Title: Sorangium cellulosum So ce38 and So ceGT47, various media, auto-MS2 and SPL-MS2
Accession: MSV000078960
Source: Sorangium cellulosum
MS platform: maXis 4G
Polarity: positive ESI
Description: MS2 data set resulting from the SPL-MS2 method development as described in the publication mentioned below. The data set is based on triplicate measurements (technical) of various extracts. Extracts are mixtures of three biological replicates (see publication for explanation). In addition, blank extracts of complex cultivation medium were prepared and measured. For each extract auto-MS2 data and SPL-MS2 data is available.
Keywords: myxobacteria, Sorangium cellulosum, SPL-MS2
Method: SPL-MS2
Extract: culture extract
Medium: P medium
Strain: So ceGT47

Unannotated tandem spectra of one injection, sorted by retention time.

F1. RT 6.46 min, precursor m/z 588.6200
**++++ (above 50% of base peak)** 362.206,245.128
**+++ (15-50%)** 217.133,265.155,363.210
**++ (4-15%)** 524.387,199.180,218.136,266.157,227.174,475.295,246.128,364.210,263.137,211.144,344.197,324.226,328.216,529.311,358.217

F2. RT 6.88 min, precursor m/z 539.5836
**++++ (above 50% of base peak)** 313.154,227.175,199.180
**+++ (15-50%)** 233.164,314.158,261.160
**++ (4-15%)** 228.179,200.184,262.161,426.236,267.148,166.085,315.162,329.221,383.288,374.245

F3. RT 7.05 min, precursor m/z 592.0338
**++++ (above 50% of base peak)** 326.207,236.138
**+++ (15-50%)** 229.154,327.209,219.112
**++ (4-15%)** 264.134,230.159,237.142,265.135

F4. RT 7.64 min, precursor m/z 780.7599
**++++ (above 50% of base peak)** 355.233,242.149,327.239
**+++ (15-50%)** 468.316,440.320,615.385,502.301,261.160,356.236,469.319,313.154,233.163
**++ (4-15%)** 389.215,426.235,284.196,587.388,328.241,474.306,298.211,227.175,616.388,243.153,441.325,423.295,262.163,503.300,570.363,457.279

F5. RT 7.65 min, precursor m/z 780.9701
**++++ (above 50% of base peak)** 355.233,242.150,327.238
**+++ (15-50%)** 468.316,440.322,615.384,502.300,356.237,261.158,313.153
**++ (4-15%)** 389.217,587.388,233.163,426.237,474.306,503.301,469.320,328.241,441.325,423.296,616.385,243.152,227.175,284.196,298.212,457.279,570.360,427.239

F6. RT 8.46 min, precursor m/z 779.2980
**++++ (above 50% of base peak)** 293.130,236.110,293.097
**+++ (15-50%)** 585.219,567.209,311.108,380.162,237.113,294.134
**++ (4-15%)** 568.214,294.097,586.223,275.089,332.104,188.055,587.225,506.192,603.230,295.129,398.174,295.103,381.167,214.071

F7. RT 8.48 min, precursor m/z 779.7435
**++++ (above 50% of base peak)** 293.131,293.098,236.110
**+++ (15-50%)** 585.220,567.209,311.107,294.133,380.160
**++ (4-15%)** 568.211,237.113,398.173,586.224,294.099,506.193,295.129,332.108,399.176,275.086,312.112,569.211

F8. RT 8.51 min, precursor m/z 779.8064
**++++ (above 50% of base peak)** 293.131,293.097,236.110,585.221
**+++ (15-50%)** 567.211,311.108,586.226,294.101,237.112
**++ (4-15%)** 380.161,398.174,294.135,568.212,295.130,622.850,238.106,381.164,275.087,748.434,312.108,587.221,656.834,339.230,506.191,229.153,264.103,487.167,735.402

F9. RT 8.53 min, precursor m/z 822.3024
**++++ (above 50% of base peak)** 293.131,293.098,585.220,236.110
**+++ (15-50%)** 567.209,311.108,586.223,380.163,294.134
**++ (4-15%)** 398.173,294.100,568.211,237.114,188.054,587.220,512.170,569.216,506.191,530.181,524.205,399.174,232.083

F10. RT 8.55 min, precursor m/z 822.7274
**++++ (above 50% of base peak)** 293.097,293.131,585.220,236.110
**+++ (15-50%)** 567.209,311.108,586.224,294.135,380.163
**++ (4-15%)** 398.173,294.100,237.113,568.214,530.181,603.230,188.055,295.127,506.193,587.221,524.205,512.171,312.112,332.109,569.211,399.174,275.086

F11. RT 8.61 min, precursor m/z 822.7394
**++++ (above 50% of base peak)** 293.131,293.097,585.220,236.109,567.209
**+++ (15-50%)** 586.224,311.107,294.134,380.164,237.113
**++ (4-15%)** 568.214,294.100,512.170,587.221,530.180,188.055,603.233,295.126,275.086,524.203,332.108,569.210,506.191,398.172,250.125,399.174,786.286,381.167

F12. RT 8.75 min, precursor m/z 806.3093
**++++ (above 50% of base peak)** 293.131,569.226,277.102,236.109
**+++ (15-50%)** 570.230,382.178,294.134
**++ (4-15%)** 364.168,237.114,295.116,508.210,278.106,571.230,514.183,188.056,216.087,383.182,526.222

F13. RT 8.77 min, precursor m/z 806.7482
**++++ (above 50% of base peak)** 293.131,569.226,277.102,236.110
**+++ (15-50%)** 382.178,294.134,570.229,295.114
**++ (4-15%)** 237.113,508.207,571.228,278.105,364.168,383.180,188.054,216.086,297.126,587.235,526.220,259.094,238.106

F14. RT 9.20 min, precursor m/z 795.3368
**++++ (above 50% of base peak)** 293.132,236.110
**+++ (15-50%)** 398.174,380.163,294.134
**++ (4-15%)** 237.113,295.129,399.176

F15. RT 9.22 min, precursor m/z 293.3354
**++++ (above 50% of base peak)** 236.110
**+++ (15-50%)** 265.136,237.113

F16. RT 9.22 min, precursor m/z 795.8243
**++++ (above 50% of base peak)** 293.132,236.110
**+++ (15-50%)** 398.174,380.163,294.134
**++ (4-15%)** 237.113,399.176

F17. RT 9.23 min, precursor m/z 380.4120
**++++ (above 50% of base peak)** 236.110
**+++ (15-50%)** 293.131
**++ (4-15%)** 294.132,237.113

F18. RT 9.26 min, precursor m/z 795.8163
**++++ (above 50% of base peak)** 293.131,236.110
**+++ (15-50%)** 398.173,380.163,237.113,294.134
**++ (4-15%)** 399.176,295.128,238.107

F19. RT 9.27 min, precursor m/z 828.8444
**++++ (above 50% of base peak)** 293.131,236.109
**+++ (15-50%)** 398.174,380.162,294.133
**++ (4-15%)** 237.113,307.146,295.127,293.180,381.167,326.211,254.122,238.102

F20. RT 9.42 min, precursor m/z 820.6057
**++++ (above 50% of base peak)** 307.147,583.240,277.102,250.125
**+++ (15-50%)** 308.149,295.112,584.245,396.191,278.105,251.127
**++ (4-15%)** 309.143,522.226,216.085,601.252,397.202,799.677,565.228,279.104,700.665,378.184,585.239,790.414,602.291,770.416,763.194,540.233,739.623,736.666

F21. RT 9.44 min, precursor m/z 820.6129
**++++ (above 50% of base peak)** 307.146,250.125,583.242
**+++ (15-50%)** 277.102,584.242,522.226,396.194,295.113,378.181,308.150
**++ (4-15%)** 251.128,216.086,601.250,278.105,252.119,565.229,309.146,585.245,776.458,496.178,813.654,279.148,664.579,815.438,700.165,459.220,307.065,736.405

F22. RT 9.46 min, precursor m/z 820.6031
**++++ (above 50% of base peak)** 307.147,583.240
**+++ (15-50%)** 277.103,250.126,584.244,295.113,308.150,396.192,378.184,585.244
**++ (4-15%)** 522.225,251.129,514.187,780.080,745.997,601.249,252.118,725.390,624.376,741.150,602.253,731.993,188.056,703.401,426.781,216.089,667.793,612.339

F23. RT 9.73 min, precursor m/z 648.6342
**++++ (above 50% of base peak)** 250.126,630.345,612.335
**+++ (15-50%)** 631.347,594.321,382.179,278.120,372.196,460.215,251.129,576.314,268.136,595.323,296.130,613.335
**++ (4-15%)** 400.194,442.202,384.196,354.188,558.298,418.198,461.217,414.206,454.236,358.180,266.120,424.192,222.132

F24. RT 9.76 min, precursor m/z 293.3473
**++++ (above 50% of base peak)** 236.110
**+++ (15-50%)** 265.135
**++ (4-15%)** 237.112,238.107

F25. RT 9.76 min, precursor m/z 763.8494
**++++ (above 50% of base peak)** 236.110,293.131
**+++ (15-50%)** 382.179,294.134,237.113
**++ (4-15%)** 383.181,238.106,295.129,254.120

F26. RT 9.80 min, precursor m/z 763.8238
**++++ (above 50% of base peak)** 236.110,293.131
**+++ (15-50%)** 382.179,294.134,237.113
**++ (4-15%)** 383.182,254.121,238.106,295.128,384.174

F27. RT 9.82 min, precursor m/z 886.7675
**++++ (above 50% of base peak)** 293.131,236.110
**+++ (15-50%)** 382.178,294.133,237.112
**++ (4-15%)** 383.181,295.124,254.122,849.743,384.183

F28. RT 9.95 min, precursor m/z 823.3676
**++++ (above 50% of base peak)** 307.146,250.126
**+++ (15-50%)** 412.188,394.179,308.150
**++ (4-15%)** 251.129,413.189,395.180,252.125,309.144

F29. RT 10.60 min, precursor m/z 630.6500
**++++ (above 50% of base peak)** 250.126,612.332
**+++ (15-50%)** 460.215,613.336,442.203,278.120,268.137,251.128,594.321,316.283,558.303,595.326,396.198
**++ (4-15%)** 266.121,309.182,372.199,279.125,614.337,461.217,189.123,577.306,464.225,466.541,370.183,341.088

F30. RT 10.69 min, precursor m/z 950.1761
**++++ (above 50% of base peak)** 457.293,439.282
**+++ (15-50%)** 287.164,211.169,931.590,165.128,305.173,458.297,193.158,913.578,233.115,932.593,474.319,914.586,440.288,444.311,456.311,399.251
**++ (4-15%)** 341.210,421.272,359.221,933.595,297.218,239.176,303.159,381.239,173.132,225.112

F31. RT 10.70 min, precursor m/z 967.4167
**++++ (above 50% of base peak)** 474.322,456.311
**+++ (15-50%)** 475.324,457.313
**++ (4-15%)** 438.299,476.326

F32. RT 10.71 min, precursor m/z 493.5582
**++++ (above 50% of base peak)** 474.322
**+++ (15-50%)** 456.311,475.324
**++ (4-15%)** 457.311,209.132,438.298,213.164,249.164,327.194,197.132,341.211,159.119,269.152,223.147,187.147,253.194,211.148,227.144,239.178,171.117,225.163,287.163,476.330,439.285,399.253,207.101

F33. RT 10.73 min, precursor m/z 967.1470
**++++ (above 50% of base peak)** 474.322,456.311
**+++ (15-50%)** 475.325,457.313
**++ (4-15%)** 438.299,476.327,439.301

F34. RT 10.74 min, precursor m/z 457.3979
**++++ (above 50% of base peak)** 438.301,439.287,225.165,199.149,201.162,350.231
**+++ (15-50%)** 157.102,237.166,332.216,253.196,420.293,159.117,171.117,368.297,209.130,378.222,250.143,361.218

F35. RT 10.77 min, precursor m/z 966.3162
**++++ (above 50% of base peak)** 474.321,456.310
**+++ (15-50%)** 475.324,457.313
**++ (4-15%)** 438.299,476.328,439.300,360.216

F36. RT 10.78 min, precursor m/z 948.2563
**++++ (above 50% of base peak)** 474.321
**+++ (15-50%)** 456.309,475.323,457.312
**++ (4-15%)** 438.298,439.281,378.229

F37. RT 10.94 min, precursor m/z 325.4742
**++++ (above 50% of base peak)** 308.295
**+++ (15-50%)** 236.110,309.298
**++ (4-15%)** 237.220

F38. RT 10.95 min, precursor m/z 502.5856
**++++ (above 50% of base peak)** 160.097
**+++ (15-50%)** 378.262,406.257,202.108,407.261,308.294,379.266
**++ (4-15%)** 484.343,215.143,270.169,336.215,350.232,485.345,203.141,159.117,325.327,161.099,235.097,163.110,185.133,187.149,172.096,233.153,213.161,301.149,389.251,156.102,209.131

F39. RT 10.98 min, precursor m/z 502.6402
**++++ (above 50% of base peak)** 160.097,378.263
**+++ (15-50%)** 406.257,484.341
**++ (4-15%)** 202.107,379.266,161.099,407.261,270.169,485.344,336.215,325.320,201.162,350.232,187.148,215.143,360.252,173.132,283.169,197.132,233.152,159.115,343.190,388.246,310.201

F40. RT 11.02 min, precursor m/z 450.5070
**++++ (above 50% of base peak)** 309.242
**+++ (15-50%)** 310.245
**++ (4-15%)** 278.247,235.205,216.062

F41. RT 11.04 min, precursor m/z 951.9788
**++++ (above 50% of base peak)** 502.351
**+++ (15-50%)** 503.355
**++ (4-15%)** 504.355,160.096,406.261,309.242,450.257

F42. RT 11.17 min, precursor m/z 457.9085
**++++ (above 50% of base peak)** 370.304,199.147,392.807,440.318,249.162,185.131

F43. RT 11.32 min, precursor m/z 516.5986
**++++ (above 50% of base peak)** 419.202,401.194,215.144,343.188,223.147,439.285,497.282,457.294,361.201
**+++ (15-50%)** 201.162,157.050,235.094,247.134,458.296,420.207,163.112,357.207,183.066,202.170,402.198,475.304,197.132,279.175,307.164,291.161,339.200,227.141,273.143

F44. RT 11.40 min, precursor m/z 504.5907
**++++ (above 50% of base peak)** 160.097
**+++ (15-50%)** 486.356,487.358,487.412,426.260,350.234
**++ (4-15%)** 185.133,231.174,284.166,171.117,225.165,202.105,473.283,378.269,161.100,313.254

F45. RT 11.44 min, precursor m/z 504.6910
**++++ (above 50% of base peak)** 160.097
**+++ (15-50%)** 486.357,202.108
**++ (4-15%)** 350.234,487.361,199.148,459.309,270.169,398.346,203.179,173.132,195.172,185.132,308.181,172.097,378.265,161.134,337.214,183.062,192.183,227.144,243.208,473.287,269.150,416.278,233.118,211.147,161.101

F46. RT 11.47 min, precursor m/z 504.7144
**++++ (above 50% of base peak)** 160.097
**+++ (15-50%)** 486.357,202.106,203.179,400.318,161.099
**++ (4-15%)** 313.254,487.360,350.231,270.171,172.096,498.793,398.341,289.143,271.172,185.133,442.297,310.201,420.275,441.297,418.332,378.256

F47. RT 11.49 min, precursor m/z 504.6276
**++++ (above 50% of base peak)** 452.274,160.097,486.358
**+++ (15-50%)** 453.281,263.160,184.097,398.340,441.298,172.100,308.186,209.042

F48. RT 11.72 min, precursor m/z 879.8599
**++++ (above 50% of base peak)** 299.257
**+++ (15-50%)** 440.275,300.260
**++ (4-15%)** 441.277,518.379

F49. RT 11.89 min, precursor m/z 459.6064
**++++ (above 50% of base peak)** 452.277
**+++ (15-50%)** 453.280
**++ (4-15%)** 217.123,195.116,157.102,219.100,271.167,454.280,289.184,185.132,272.173

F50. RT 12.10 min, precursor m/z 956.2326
**++++ (above 50% of base peak)** 337.273
**+++ (15-50%)** 338.276,478.291
**++ (4-15%)** 479.295,339.278

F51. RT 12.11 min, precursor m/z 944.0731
**++++ (above 50% of base peak)** 325.273
**+++ (15-50%)** 337.272,326.276,466.291
**++ (4-15%)** 478.291,338.275,467.295,216.062
